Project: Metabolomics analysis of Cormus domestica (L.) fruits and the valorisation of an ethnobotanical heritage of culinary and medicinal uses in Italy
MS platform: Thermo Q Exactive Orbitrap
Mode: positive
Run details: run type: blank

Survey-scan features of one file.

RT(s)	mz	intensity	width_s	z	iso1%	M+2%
779	167.0676	3.3e5	2	-	-	-
779	231.0838	3.0e5	3	-	-	-
779	517.3705	3.0e5	2	-	-	-
779	152.0458	6.7e5	58	-	-	-
779	170.9574	6.0e5	83	-	-	-
779	193.0832	5.2e5	124	-	-	-
779	267.1201	4.9e5	60	-	-	-
779	121.0526	4.8e5	40	-	-	-
779	196.0137	4.0e5	3	-	-	-
779	153.0520	3.8e5	49	-	-	-
779	302.8597	3.5e5	9	-	-	-
779	202.9458	3.5e5	11	-	-	-
780	249.0454	5.7e5	32	-	-	-
780	166.0642	5.4e5	69	-	-	-
780	379.2451	3.4e5	9	-	-	-
780	136.0356	7.2e5	24	-	-	-
780	510.8335	5.5e5	16	-	-	-
780	316.8839	1.6e6	99	-	-	-
780	133.0295	7.7e5	11	-	-	-
780	133.0303	6.3e5	7	-	-	-
780	133.0023	5.6e5	112	-	-	-
780	622.8418	4.8e5	57	-	-	-
780	578.8209	4.6e5	2	-	-	-
780	571.3873	4.0e5	5	-	-	-
781	138.0665	5.1e5	60	-	-	-
781	172.9704	4.9e5	2	-	-	-
781	120.0196	4.8e5	71	-	-	-
781	193.1309	4.7e5	103	-	-	-
781	73.0133	4.0e5	17	-	-	-
781	144.0324	1.3e6	48	-	-	-
781	143.0357	8.0e5	62	-	-	-
781	554.8542	5.7e5	12	-	-	-
781	171.0626	5.4e5	118	-	-	-
781	217.0469	5.0e5	83	-	-	-
781	211.1300	4.2e5	61	-	-	-
781	91.0389	3.5e5	18	-	-	-
781	149.0179	1.6e6	16	-	-	-
781	314.9310	6.4e5	7	-	-	-
781	252.9605	5.7e5	7	-	-	-
781	378.8541	5.7e5	9	-	-	-
781	217.1432	4.8e5	19	-	-	-
781	548.4019	4.2e5	4	-	-	-
781	149.0061	2.1e6	4	-	-	-
781	350.8921	2.0e6	10	-	-	-
781	418.8794	1.2e6	12	-	-	-
781	248.8966	1.2e6	101	-	-	-
781	108.0807	9.1e5	130	-	-	-
781	486.8668	8.0e5	16	-	-	-
781	193.0555	7.7e5	19	-	-	-
781	591.4954	6.7e5	3	-	-	-
781	436.8293	4.9e5	6	-	-	-
781	262.9924	4.8e5	8	-	-	-
781	412.8623	4.3e5	3	-	-	-
781	261.1009	3.9e5	3	-	-	-
782	282.9048	2.4e6	10	-	-	-
782	145.9542	1.7e6	14	-	-	-
782	374.8585	1.5e6	11	-	-	-
782	211.0938	1.1e6	128	-	-	-
782	141.1385	9.7e5	111	-	-	-
782	107.0371	9.3e5	48	-	-	-
782	110.0086	8.0e5	66	-	-	-
782	442.8459	7.8e5	13	-	-	-
782	104.1068	3.9e5	7	-	-	-
782	246.8978	2.1e6	91	-	-	-
782	376.8553	9.3e5	11	-	-	-
782	155.1039	5.7e5	65	-	-	-
782	333.0485	4.9e5	7	-	-	-
782	113.1072	4.2e5	97	-	-	-
782	151.0814	1.3e6	72	-	-	-
782	446.8417	3.8e5	5	-	-	-
783	214.9172	2.0e6	8	-	-	-
783	230.9660	6.7e5	8	-	-	-
783	146.0810	5.5e5	15	-	-	-
783	160.0454	5.3e5	45	-	-	-
783	139.0634	5.2e5	72	-	-	-
783	444.8428	4.5e5	9	-	-	-
783	278.9699	2.1e6	8	-	-	-
783	232.9280	3.9e5	3	-	-	-
783	166.0613	2.2e6	72	-	-	-
783	143.9966	2.0e6	13	-	-	-
783	308.8683	1.8e6	9	-	-	-
783	163.0274	1.5e6	15	-	-	-
783	153.0429	1.2e6	23	-	-	-
783	157.0017	9.4e5	13	-	-	-
783	264.9542	8.0e5	6	-	-	-
783	338.8972	7.2e5	16	-	-	-
783	186.1179	6.4e5	80	-	-	-
783	171.0332	5.4e5	23	-	-	-
783	376.9015	4.9e5	4	-	-	-
783	196.0138	4.5e5	2	-	-	-
784	118.9817	2.1e6	14	-	-	-
784	118.9900	2.0e6	15	-	-	-
784	178.9104	1.3e6	14	-	-	-
784	195.0175	1.0e6	11	-	-	-
784	194.9797	4.8e5	4	-	-	-
784	71.9880	4.6e5	10	-	-	-
784	617.5110	1.6e6	4	-	-	-
784	176.0226	8.2e5	12	-	-	-
784	247.0121	6.9e5	15	-	-	-
784	169.0831	6.2e5	80	-	-	-
784	149.9718	5.7e5	9	-	-	-
784	261.9191	4.8e5	6	-	-	-
784	85.9628	9.2e5	8	-	-	-
784	178.0103	6.6e5	15	-	-	-
784	210.0067	5.7e5	6	-	-	-
784	161.9856	4.9e5	7	-	-	-
784	385.2920	4.2e5	2	-	-	-
784	457.3495	4.1e5	2	-	-	-
785	151.0079	2.4e6	15	-	-	-
785	208.9396	1.6e6	14	-	-	-
785	170.9777	1.4e6	13	-	-	-
785	186.9811	1.1e6	15	-	-	-
785	209.0330	9.5e5	13	-	-	-
785	174.0609	9.0e5	72	-	-	-
785	297.0491	7.6e5	10	-	-	-
785	136.0041	5.9e5	15	-	-	-
785	290.9542	5.7e5	11	-	-	-
785	179.9779	1.5e6	13	-	-	-
785	235.0850	1.4e6	12	-	-	-
785	117.9819	1.4e6	20	-	-	-
785	208.0111	1.2e6	13	-	-	-
785	460.7956	8.8e5	7	-	-	-
785	288.9558	8.2e5	13	-	-	-
785	124.9757	8.2e5	15	-	-	-
785	210.9364	8.2e5	12	-	-	-
785	254.9325	7.0e5	12	-	-	-
785	400.8679	7.0e5	7	-	-	-
785	197.1145	6.9e5	107	-	-	-
785	142.9565	6.2e5	3	-	-	-
785	106.9994	5.8e5	6	-	-	-
785	97.9514	5.4e5	11	-	-	-
785	618.5144	5.2e5	3	-	-	-
785	309.8696	5.2e5	3	-	-	-
785	171.0626	4.5e5	2	-	-	-
785	191.0225	1.9e6	15	-	-	-
785	203.0585	1.5e6	11	-	-	-
785	182.9818	1.4e6	12	-	-	-
785	88.9524	1.3e6	13	-	-	-
785	290.9178	9.8e5	10	-	-	-
785	338.2318	7.1e5	12	-	-	-
785	127.1228	7.0e5	69	-	-	-
785	258.8914	6.8e5	8	-	-	-
785	261.1008	6.0e5	3	-	-	-
785	292.9161	5.8e5	10	-	-	-
785	283.9063	5.5e5	5	-	-	-
785	86.9556	5.4e5	5	-	-	-
785	725.4951	5.0e5	2	-	-	-
785	189.0432	4.5e5	4	-	-	-
785	332.8347	3.8e5	2	-	-	-
786	426.8311	1.2e6	8	-	-	-
786	339.8984	1.0e6	10	-	-	-
786	201.0061	8.9e5	15	-	-	-
786	89.9608	8.6e5	15	-	-	-
786	144.9536	7.1e5	6	-	-	-
786	212.9353	6.6e5	14	-	-	-
786	133.0397	6.6e5	9	-	-	-
786	170.0962	6.4e5	18	-	-	-
786	131.9952	5.7e5	15	-	-	-
786	256.9298	5.6e5	2	-	-	-
786	394.8067	5.6e5	4	-	-	-
786	260.8902	5.5e5	3	-	-	-
786	240.8806	2.4e6	9	-	-	-
786	118.9636	1.9e6	14	-	-	-
786	108.9259	1.9e6	12	-	-	-
786	242.8795	1.8e6	8	-	-	-
786	286.9587	1.4e6	10	-	-	-
786	110.9228	1.3e6	12	-	-	-
786	186.9942	1.2e6	10	-	-	-
786	310.8671	1.1e6	9	-	-	-
786	190.9894	1.1e6	10	-	-	-
786	256.8945	1.1e6	8	-	-	-
786	138.9892	9.7e5	10	-	-	-
786	223.0487	8.9e5	12	-	-	-
786	167.9878	8.9e5	12	-	-	-
786	135.9997	8.8e5	14	-	-	-
786	95.9544	8.5e5	11	-	-	-
786	112.0069	7.8e5	12	-	-	-
786	139.9878	6.0e5	12	-	-	-
786	186.0072	5.8e5	8	-	-	-
786	340.8944	5.4e5	6	-	-	-
786	145.9543	2.4e6	12	-	-	-
786	136.9539	1.9e6	14	-	-	-
786	236.0714	1.8e6	131	-	-	-
786	279.9105	1.3e6	9	-	-	-
786	159.9900	1.2e6	15	-	-	-
786	428.8293	1.1e6	8	-	-	-
786	124.9722	1.0e6	15	-	-	-
786	190.0384	1.0e6	8	-	-	-
786	150.9561	8.3e5	12	-	-	-
786	281.9074	7.2e5	5	-	-	-
786	362.8639	7.2e5	8	-	-	-
786	464.7903	7.1e5	8	-	-	-
786	324.2166	6.2e5	11	-	-	-
786	164.9288	6.1e5	17	-	-	-
786	386.8425	4.8e5	4	-	-	-
786	341.8958	4.6e5	9	-	-	-
787	300.8690	1.2e6	10	-	-	-
787	174.9673	1.1e6	8	-	-	-
787	424.8342	1.1e6	8	-	-	-
787	190.9792	1.1e6	11	-	-	-
787	109.9586	1.0e6	12	-	-	-
787	178.9784	8.5e5	10	-	-	-
787	462.7922	8.1e5	8	-	-	-
787	292.9851	7.2e5	11	-	-	-
787	318.8555	6.2e5	8	-	-	-
787	106.9635	5.9e5	14	-	-	-
787	133.9725	5.8e5	9	-	-	-
787	169.9794	5.7e5	3	-	-	-
787	322.9514	5.5e5	7	-	-	-
787	591.4951	4.9e5	3	-	-	-
787	239.0887	4.3e5	3	-	-	-
787	206.9875	4.3e5	4	-	-	-
787	249.1007	4.2e5	8	-	-	-
787	209.0003	1.7e6	10	-	-	-
787	271.9134	1.0e6	10	-	-	-
787	290.9864	9.6e5	10	-	-	-
787	178.9997	7.8e5	16	-	-	-
787	185.0312	6.5e5	9	-	-	-
787	103.9779	5.8e5	9	-	-	-
787	136.1120	4.9e5	3	-	-	-
787	320.8537	4.6e5	5	-	-	-
787	168.9472	2.5e6	12	-	-	-
787	298.8715	2.4e6	10	-	-	-
787	207.0015	2.2e6	12	-	-	-
787	288.9894	1.8e6	11	-	-	-
787	131.0014	1.2e6	15	-	-	-
787	337.9000	1.1e6	10	-	-	-
787	219.0262	1.0e6	12	-	-	-
787	161.9606	9.8e5	11	-	-	-
787	155.0008	9.1e5	12	-	-	-
787	112.9215	8.4e5	12	-	-	-
787	160.9529	7.9e5	18	-	-	-
787	126.9894	7.3e5	15	-	-	-
787	364.8607	6.9e5	8	-	-	-
787	311.9365	6.0e5	3	-	-	-
787	130.9793	4.7e5	4	-	-	-
787	194.9798	3.9e5	3	-	-	-
787	262.9160	2.2e6	11	-	-	-
787	116.9824	2.2e6	6	-	-	-
787	162.0054	1.9e6	12	-	-	-
787	110.9781	1.1e6	13	-	-	-
787	335.9034	1.1e6	9	-	-	-
787	159.0156	1.1e6	14	-	-	-
787	392.8099	6.7e5	8	-	-	-
787	184.9952	6.3e5	12	-	-	-
787	366.8588	6.1e5	7	-	-	-
787	311.2572	6.0e5	4	-	-	-
787	320.8688	4.7e5	3	-	-	-
787	406.7902	4.3e5	4	-	-	-
788	105.9628	2.5e6	12	-	-	-
788	659.5001	1.6e6	3	-	-	-
788	430.2430	7.5e5	13	-	-	-
788	249.1845	7.1e5	8	-	-	-
788	316.8586	6.4e5	8	-	-	-
788	317.9116	5.4e5	4	-	-	-
788	548.4019	5.4e5	5	-	-	-
788	464.3729	5.1e5	4	-	-	-
788	259.0662	2.1e6	13	-	-	-
788	127.9639	1.6e6	15	-	-	-
788	102.0912	1.4e6	9	-	-	-
788	585.3547	1.2e6	9	-	-	-
788	113.0959	9.3e5	29	-	-	-
788	130.1225	9.3e5	4	-	-	-
788	217.0744	6.9e5	14	-	-	-
788	98.9611	6.8e5	14	-	-	-
788	193.0083	6.6e5	5	-	-	-
788	390.8130	5.4e5	4	-	-	-
788	174.9877	5.4e5	4	-	-	-
788	160.9820	5.1e5	4	-	-	-
788	255.1200	4.3e5	5	-	-	-
788	123.9825	2.2e6	17	-	-	-
788	217.1432	6.7e5	7	-	-	-
788	141.0908	6.6e5	6	-	-	-
788	123.0031	5.4e5	5	-	-	-
788	305.8738	4.5e5	6	-	-	-
789	107.9597	1.7e6	11	-	-	-
789	392.2872	1.3e6	9	-	-	-
789	111.0204	9.3e5	6	-	-	-
789	280.1623	7.2e5	11	-	-	-
789	660.5034	6.7e5	2	-	-	-
789	129.9593	6.5e5	14	-	-	-
789	372.3186	6.2e5	11	-	-	-
789	113.1071	4.6e5	2	-	-	-
789	409.2710	1.7e6	12	-	-	-
789	288.8790	1.2e6	9	-	-	-
789	290.8783	9.2e5	9	-	-	-
789	285.1672	4.5e5	2	-	-	-
789	124.9574	3.8e5	5	-	-	-
789	128.9887	2.2e6	12	-	-	-
789	318.9086	2.1e6	10	-	-	-
789	146.9485	1.5e6	12	-	-	-
789	320.9053	1.3e6	9	1	30	84
789	172.9429	1.1e6	11	-	-	-
789	119.9821	8.9e5	25	-	-	-
789	149.0200	7.0e5	7	-	-	-
789	116.9479	6.3e5	13	-	-	-
789	169.0832	4.7e5	2	-	-	-
790	176.9803	1.4e6	13	-	-	-
790	192.9794	1.3e6	18	-	-	-
790	176.9788	1.2e6	11	-	-	-
790	167.9630	1.1e6	12	-	-	-
790	188.9909	7.7e5	12	-	-	-
790	99.9604	7.1e5	13	-	-	-
790	193.0833	4.2e5	3	-	-	-
790	191.0312	4.2e5	4	-	-	-
790	207.0989	3.7e5	3	-	-	-
790	172.9865	2.3e6	4	-	-	-
790	149.0182	2.3e6	7	-	-	-
790	116.9901	2.1e6	6	-	-	-
790	317.1147	1.5e6	13	-	-	-
790	176.9821	8.7e5	13	-	-	-
790	146.0027	8.0e5	10	-	-	-
790	140.9577	6.8e5	5	-	-	-
790	142.9565	6.3e5	3	-	-	-
790	185.0311	5.7e5	6	-	-	-
790	267.0324	5.5e5	5	-	-	-
790	100.0755	5.0e5	8	-	-	-
790	137.9525	4.9e5	5	-	-	-
790	281.9074	4.8e5	4	-	-	-
790	85.0759	4.5e5	3	-	-	-
790	180.1356	4.0e5	3	-	-	-
790	309.8693	3.8e5	2	-	-	-
790	171.0626	3.8e5	4	-	-	-
790	141.9557	2.2e6	12	-	-	-
790	121.0437	1.1e6	6	-	-	-
790	112.9750	8.1e5	10	-	-	-
790	154.9679	5.9e5	10	-	-	-
790	109.1010	5.1e5	3	-	-	-
790	171.9587	4.9e5	8	-	-	-
790	230.8896	4.6e5	4	-	-	-
790	303.8768	4.5e5	3	-	-	-
791	170.9441	1.5e6	11	-	-	-
791	169.9602	6.4e5	13	-	-	-
791	471.2709	4.8e5	3	-	-	-
791	201.0730	4.2e5	3	-	-	-
791	113.9766	4.0e5	11	-	-	-
791	187.9749	4.0e5	2	-	-	-
791	174.9820	2.2e6	12	-	-	-
791	152.0083	9.9e5	14	-	-	-
791	192.9757	4.9e5	7	-	-	-
791	149.9718	4.5e5	8	-	-	-
791	150.0083	4.9e5	7	-	-	-
791	201.0368	4.7e5	5	-	-	-
791	71.9880	3.6e5	4	-	-	-
792	140.9463	6.3e5	3	-	-	-
792	164.9903	5.2e5	10	-	-	-
792	169.9795	4.9e5	4	-	-	-
792	174.9878	6.4e5	4	-	-	-
792	142.9433	4.0e5	4	-	-	-
792	167.1065	3.6e5	4	-	-	-
792	174.9691	9.1e5	5	-	-	-
792	103.9779	5.3e5	3	-	-	-
793	140.0680	1.3e6	4	-	-	-
793	182.9020	8.4e5	18	-	-	-
793	156.0418	6.6e5	4	-	-	-
793	142.9564	5.3e5	2	-	-	-
793	140.9955	4.6e5	3	-	-	-
793	134.9803	3.2e5	6	-	-	-
793	192.9921	3.0e5	7	-	-	-
793	274.9681	4.9e5	3	-	-	-
793	196.0136	3.8e5	4	-	-	-
793	187.9750	2.8e5	1	-	-	-
793	400.8828	2.7e5	2	-	-	-
793	292.9076	1.4e6	5	-	-	-
793	296.9026	7.1e5	5	-	-	-
793	398.8853	6.4e5	4	-	-	-
793	241.0679	5.5e5	6	-	-	-
793	134.9187	4.8e5	3	-	-	-
793	137.9892	2.9e5	2	-	-	-
794	172.9867	1.8e6	3	-	-	-
794	370.9235	1.6e6	4	-	-	-
794	322.8665	7.6e5	3	-	-	-
794	308.8799	5.8e5	5	-	-	-
794	144.9538	5.3e5	4	-	-	-
794	260.8813	5.2e5	4	-	-	-
794	167.9826	4.2e5	7	-	-	-
794	184.9953	2.7e5	4	-	-	-
794	318.8710	1.3e6	4	-	-	-
794	294.9044	1.3e6	5	-	-	-
794	372.9204	9.1e5	3	-	-	-
794	396.8869	7.3e5	3	-	-	-
794	225.9995	6.2e5	4	-	-	-
794	394.8901	5.7e5	3	-	-	-
794	252.9605	4.7e5	5	-	-	-
794	262.8781	4.2e5	4	-	-	-
794	214.9282	3.3e5	3	-	-	-
794	173.9471	1.2e6	4	-	-	-
794	320.8690	1.2e6	5	-	-	-
794	235.0097	1.1e6	4	-	-	-
794	171.9500	1.1e6	4	-	-	-
794	316.8740	1.0e6	6	-	-	-
794	196.9727	8.4e5	4	-	-	-
794	168.9424	8.0e5	4	-	-	-
794	312.8759	6.1e5	3	-	-	-
794	123.0127	6.1e5	4	-	-	-
794	118.9821	6.1e5	2	-	-	-
794	374.9191	5.5e5	4	-	-	-
794	340.8942	4.4e5	3	-	-	-
794	360.8945	4.3e5	2	-	-	-
794	386.8960	4.2e5	3	-	-	-
